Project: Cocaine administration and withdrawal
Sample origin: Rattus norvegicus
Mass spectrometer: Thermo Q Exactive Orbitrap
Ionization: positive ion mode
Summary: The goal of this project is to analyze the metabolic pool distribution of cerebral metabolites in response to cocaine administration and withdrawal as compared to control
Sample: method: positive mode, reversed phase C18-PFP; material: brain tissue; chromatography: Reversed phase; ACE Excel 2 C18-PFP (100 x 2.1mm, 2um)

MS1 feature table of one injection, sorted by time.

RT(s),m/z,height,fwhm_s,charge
31,154.8,8.1e4,4,-
32,308.3,7.2e4,3,-
33,247.9,5.3e4,4,-
33,262.8,5.1e4,4,-
33,565.5,3.2e4,2,-
33,164.3,1.4e5,5,-
33,248.8,7.5e4,4,-
33,402.5,7.2e4,3,-
33,177.0,5.0e4,4,-
33,286.8,4.2e4,4,-
33,333.6,3.9e4,3,-
33,230.5,3.6e4,3,-
33,474.7,3.3e4,2,-
33,438.4,3.3e4,3,-
33,304.6,1.1e5,3,-
33,306.6,7.1e4,4,-
33,184.2,4.5e4,4,-
33,423.7,4.2e4,3,-
33,252.5,3.3e4,4,-
33,174.0,3.3e4,4,-
33,424.9,3.2e4,3,-
34,180.0,1.1e5,4,-
34,400.4,1.1e5,3,-
34,194.8,9.9e4,4,-
34,401.6,9.6e4,3,-
34,303.8,6.0e4,3,-
34,305.6,5.9e4,3,-
34,254.9,4.9e4,3,-
34,416.7,4.8e4,3,-
34,403.6,4.7e4,3,-
34,318.7,4.5e4,4,-
34,528.8,4.5e4,2,-
34,347.9,4.5e4,3,1
34,585.9,4.3e4,3,-
34,544.0,4.3e4,4,-
34,472.9,4.3e4,5,-
34,231.0,4.0e4,4,-
34,699.7,4.0e4,4,-
34,444.0,3.9e4,8,-
34,587.1,3.9e4,5,-
34,453.5,3.7e4,2,-
34,584.8,3.7e4,2,-
34,446.0,3.6e4,3,-
34,432.3,3.6e4,3,-
34,552.5,3.5e4,5,-
34,468.6,3.5e4,4,-
34,421.9,3.1e4,3,-
34,431.5,3.1e4,4,-
34,514.7,7.7e4,3,-
34,251.3,7.2e4,4,-
34,414.5,6.8e4,4,-
34,161.1,6.3e4,5,-
34,458.5,5.2e4,5,-
34,513.0,5.1e4,3,-
34,516.8,4.9e4,2,-
34,558.0,4.6e4,3,-
34,487.1,4.5e4,3,-
34,508.7,4.4e4,6,-
34,466.9,4.4e4,3,-
34,529.7,4.3e4,3,-
34,557.1,4.1e4,4,-
34,670.6,4.1e4,3,-
34,430.5,4.0e4,3,-
34,417.4,3.6e4,4,-
34,204.2,3.5e4,6,-
34,249.8,3.2e4,4,-
34,701.7,3.2e4,4,-
34,643.5,3.2e4,2,-
34,467.9,3.1e4,2,-
34,478.2,3.1e4,3,-
35,265.1,7.8e4,4,-
35,250.8,6.8e4,3,-
35,162.2,4.1e4,3,-
35,840.6,4.1e4,5,-
35,260.9,3.9e4,8,-
35,501.3,3.4e4,5,-
35,262.0,3.2e4,4,-
35,474.0,3.2e4,3,-
35,495.5,3.1e4,4,-
35,215.2,9.1e4,2,-
35,300.9,7.8e4,1,-
35,130.2,4.7e4,2,-
35,302.0,3.2e4,6,-
36,171.0,9.0e4,5,-
36,183.1,8.0e4,4,-
36,320.8,3.7e4,3,-
36,173.0,3.1e4,5,-
36,540.7,5.1e4,1,1
36,573.0,3.9e4,5,-
36,456.9,3.8e4,4,-
36,708.9,3.5e4,3,-
36,298.2,3.5e4,2,-
36,712.8,3.3e4,3,-
36,744.4,3.1e4,3,-
36,722.7,3.0e4,5,-
36,806.8,3.0e4,4,-
36,168.4,1.3e5,3,-
36,494.4,8.6e4,3,-
36,524.7,3.6e4,5,-
36,771.9,3.2e4,4,-
36,854.7,3.1e4,7,-
37,832.5,4.6e4,3,-
37,798.0,4.3e4,5,-
37,564.8,4.2e4,4,-
37,784.3,4.2e4,5,-
37,530.7,4.1e4,4,-
37,738.5,4.1e4,3,-
37,916.0,3.9e4,2,-
37,707.0,3.5e4,3,-
37,816.5,3.4e4,6,-
37,688.8,3.4e4,2,-
37,612.7,3.4e4,2,-
37,478.8,1.2e5,2,-
37,646.6,1.2e5,2,-
37,152.3,1.0e5,3,-
37,442.8,9.3e4,2,-
37,374.9,7.6e4,2,-
37,959.4,5.4e4,3,-
37,496.7,5.4e4,5,-
37,678.7,5.3e4,4,-
37,594.1,5.3e4,4,-
37,680.7,5.1e4,4,1
37,672.1,5.1e4,3,-
37,552.0,5.0e4,3,-
37,895.0,5.0e4,2,-
37,747.9,4.8e4,3,-
37,435.9,4.7e4,3,-
37,480.8,4.6e4,4,-
37,984.6,4.6e4,2,-
37,620.0,4.5e4,5,-
37,694.7,4.4e4,4,-
37,981.7,4.1e4,4,-
37,542.9,4.1e4,4,-
37,936.9,3.9e4,4,-
37,360.9,3.9e4,2,-
37,656.3,3.8e4,6,-
37,815.5,3.8e4,3,-
37,537.8,3.7e4,5,-
37,548.6,3.7e4,4,-
37,874.5,3.6e4,5,-
37,80.2,3.6e4,3,-
37,997.2,3.6e4,5,-
37,887.8,3.5e4,4,-
37,780.5,3.4e4,4,-
37,669.3,3.4e4,2,-
37,657.1,3.4e4,5,-
37,723.8,3.4e4,1,-
37,781.7,3.4e4,5,-
37,428.9,3.1e4,4,-
38,410.7,1.3e5,3,-
38,243.0,1.3e5,3,-
38,594.8,1.1e5,2,-
38,562.7,1.1e5,2,1
38,546.7,9.8e4,2,-
38,614.8,8.6e4,3,-
38,223.2,8.4e4,3,-
38,698.5,8.1e4,2,-
38,730.5,8.0e4,4,-
38,630.9,8.0e4,2,-
38,394.7,7.8e4,2,-
38,310.8,7.5e4,3,-
38,587.8,7.5e4,3,-
38,603.9,7.4e4,3,-
38,193.0,7.4e4,2,-
38,671.7,6.9e4,3,-
38,664.5,6.8e4,3,-
38,535.8,6.8e4,2,-
38,451.9,6.4e4,2,-
38,209.1,6.1e4,3,-
38,462.8,6.1e4,2,-
38,782.6,6.0e4,2,-
38,866.3,5.9e4,2,1
38,109.0,5.9e4,3,-
38,655.8,5.8e4,3,-
38,800.5,5.4e4,3,1
38,784.9,5.4e4,4,-
38,293.0,5.2e4,2,-
38,368.0,5.1e4,3,-
38,85.1,5.0e4,3,-
38,884.3,4.9e4,4,-
38,663.8,4.8e4,5,-
38,344.9,4.7e4,2,-
38,635.6,4.7e4,2,-
38,716.5,4.5e4,2,-
38,748.5,4.4e4,4,1
38,710.4,4.4e4,5,-
38,827.7,4.3e4,2,-
38,503.8,4.1e4,4,1
38,467.7,4.0e4,4,-
38,990.2,3.9e4,3,-
38,750.8,3.8e4,3,-
38,648.8,3.8e4,3,-
38,650.2,3.8e4,4,-
38,940.0,3.8e4,4,-
38,807.7,3.7e4,3,-
38,943.1,3.6e4,2,-
38,719.7,3.5e4,5,-
38,196.1,3.2e4,2,-
38,444.7,3.1e4,4,-
38,178.2,1.3e5,4,-
38,189.2,9.1e4,5,-
38,232.1,8.4e4,3,-
38,300.0,8.3e4,2,-
38,882.7,7.3e4,3,1
38,580.7,7.0e4,2,-
38,383.9,6.2e4,2,-
38,714.7,6.1e4,4,1
38,528.6,6.0e4,3,-
38,284.0,5.7e4,3,-
38,630.1,5.6e4,3,-
38,857.8,5.3e4,3,-
38,731.9,5.3e4,3,-
38,787.6,5.1e4,3,1
38,739.5,5.0e4,4,-
38,596.9,5.0e4,4,1
38,847.7,4.9e4,3,-
38,850.5,4.8e4,3,-
38,639.7,4.7e4,2,-
38,519.7,4.7e4,5,-
38,872.2,4.7e4,4,-
38,648.0,4.7e4,5,-
38,687.7,4.6e4,2,-
38,951.8,4.6e4,4,-
38,724.8,4.5e4,5,-
38,200.2,4.3e4,4,-
38,771.5,4.3e4,4,-
38,677.9,4.3e4,3,-
38,598.9,4.1e4,5,-
38,756.6,4.0e4,3,-
38,875.4,3.9e4,5,-
38,807.4,3.8e4,5,-
38,993.3,3.8e4,4,-
38,930.3,3.8e4,4,-
38,638.5,3.6e4,4,-
38,675.2,3.6e4,3,-
38,635.1,3.4e4,3,-
38,829.9,3.3e4,3,-
38,964.2,3.2e4,3,-
38,900.8,3.1e4,5,-
38,969.7,3.1e4,4,-
38,296.9,1.4e5,1,-
38,280.8,1.1e5,2,-
38,993.0,1.0e5,3,-
38,885.5,1.0e5,2,-
38,967.1,1.0e5,3,1
38,975.0,9.8e4,2,-
38,658.1,9.0e4,5,1
38,932.4,8.9e4,2,1
38,987.7,8.5e4,3,1
38,921.4,8.5e4,2,-
38,760.8,8.4e4,2,1
38,640.9,8.3e4,2,-
38,920.7,8.1e4,3,-
38,956.0,8.0e4,2,1
38,998.3,7.7e4,3,-
38,823.9,7.4e4,3,-
38,776.8,7.4e4,2,-
38,931.4,7.4e4,2,-
38,840.0,7.4e4,2,-
38,821.7,7.3e4,3,-
38,636.9,7.2e4,2,-
38,927.5,7.1e4,3,-
38,946.5,7.0e4,3,1
38,905.6,6.8e4,3,-
38,934.5,6.8e4,3,1
38,561.9,6.8e4,4,-
38,877.9,6.7e4,3,-
38,724.2,6.7e4,2,-
38,811.3,6.6e4,2,-
38,835.2,6.6e4,2,-
38,651.8,6.6e4,2,1
38,994.3,6.6e4,3,-
38,889.8,6.5e4,3,-
38,591.0,6.4e4,4,-
38,754.4,6.4e4,3,1
38,583.8,6.4e4,3,-
38,945.3,6.3e4,3,-
38,843.2,6.3e4,4,1
38,944.3,6.2e4,4,-
38,858.9,6.2e4,4,-
38,909.4,6.2e4,4,-
38,645.9,6.1e4,3,-
38,789.4,6.1e4,2,1
38,529.9,6.0e4,2,-
38,700.9,6.0e4,3,1
38,833.9,5.9e4,3,-
38,798.6,5.9e4,3,-
38,836.1,5.9e4,4,-
38,991.3,5.9e4,3,1
38,741.0,5.9e4,4,-
38,888.9,5.8e4,2,-
38,706.2,5.8e4,5,-
38,912.6,5.8e4,3,1
38,689.9,5.8e4,5,-
38,568.8,5.7e4,1,1
38,855.6,5.7e4,4,1
38,577.6,5.6e4,2,-
38,965.2,5.6e4,2,-
38,538.6,5.6e4,2,-
38,607.0,5.6e4,3,-
38,729.4,5.6e4,2,-
38,983.5,5.5e4,4,1
38,882.2,5.5e4,3,1
38,692.8,5.5e4,3,-
38,453.8,5.5e4,2,-
38,679.9,5.4e4,3,-
38,683.7,5.4e4,4,-
38,608.0,5.3e4,4,-
38,758.0,5.3e4,3,-
38,942.6,5.3e4,2,-
38,954.9,5.2e4,3,-
38,799.5,5.2e4,2,-
38,775.6,5.2e4,4,-
38,637.8,5.1e4,2,-
38,768.0,5.1e4,2,-
38,734.7,5.1e4,5,-
38,851.3,5.1e4,2,-
38,660.4,5.0e4,2,-
38,765.8,5.0e4,3,-
38,868.6,5.0e4,4,-
38,879.5,4.9e4,2,-
38,648.4,4.9e4,4,-
38,691.1,4.9e4,3,-
38,759.0,4.9e4,3,-
38,880.6,4.9e4,4,-
38,741.8,4.9e4,4,-
38,566.9,4.9e4,3,-
38,541.9,4.9e4,2,-
38,654.1,4.9e4,3,-
38,585.1,4.8e4,5,-
38,900.5,4.8e4,4,-
38,911.5,4.8e4,3,-
38,970.9,4.8e4,3,-
38,591.8,4.8e4,4,-
38,623.0,4.7e4,4,-
38,218.1,4.7e4,2,-
38,497.9,4.7e4,2,-
38,969.2,4.7e4,3,-
38,725.7,4.6e4,3,-
38,673.4,4.6e4,2,1
38,980.4,4.6e4,3,-
38,814.7,4.6e4,4,-
38,703.7,4.6e4,3,-
38,621.6,4.6e4,5,-
38,665.9,4.6e4,3,-
38,973.8,4.6e4,5,-
38,638.8,4.6e4,7,-
38,600.8,4.6e4,4,-
38,904.2,4.6e4,4,-
38,976.7,4.6e4,5,-
38,616.4,4.6e4,2,-
38,817.8,4.5e4,4,-
38,929.8,4.5e4,3,-
38,558.7,4.5e4,7,-
38,650.8,4.5e4,3,-
38,539.8,4.5e4,3,-
38,908.1,4.4e4,2,1
38,711.5,4.4e4,3,1
38,762.6,4.3e4,5,-
38,524.1,4.3e4,2,-
38,582.7,4.3e4,3,-
38,791.1,4.3e4,5,-
38,853.5,4.3e4,3,-
38,951.0,4.3e4,5,-
38,682.5,4.3e4,4,-
38,738.8,4.2e4,2,-
38,726.8,4.2e4,4,-
38,668.0,4.2e4,2,-
38,536.9,4.2e4,3,-
38,774.4,4.1e4,4,-
38,620.8,4.1e4,4,-
38,670.6,4.0e4,2,-
38,773.4,3.8e4,3,-
38,820.4,3.8e4,2,-
38,534.9,3.8e4,4,-
38,747.0,3.7e4,2,-
38,806.5,3.6e4,4,-
38,316.0,3.6e4,3,-
38,586.0,3.6e4,3,-
38,785.5,3.6e4,5,1
38,720.9,3.5e4,5,-
38,592.7,3.5e4,3,-
38,219.2,3.5e4,3,-
38,686.7,3.4e4,5,-
38,579.4,3.4e4,3,-
38,899.8,3.4e4,5,-
38,728.3,3.3e4,7,-
38,548.1,3.2e4,6,-
38,813.7,3.2e4,4,-
38,942.0,3.0e4,5,-
39,349.0,1.4e5,2,-
39,952.6,1.1e5,2,1
39,180.1,9.5e4,2,-
39,206.3,8.6e4,2,-
39,995.5,8.1e4,2,1
39,986.0,7.8e4,3,1
39,861.5,7.4e4,3,-
39,721.6,6.9e4,3,-
39,227.2,6.5e4,3,-
39,809.4,6.4e4,3,-
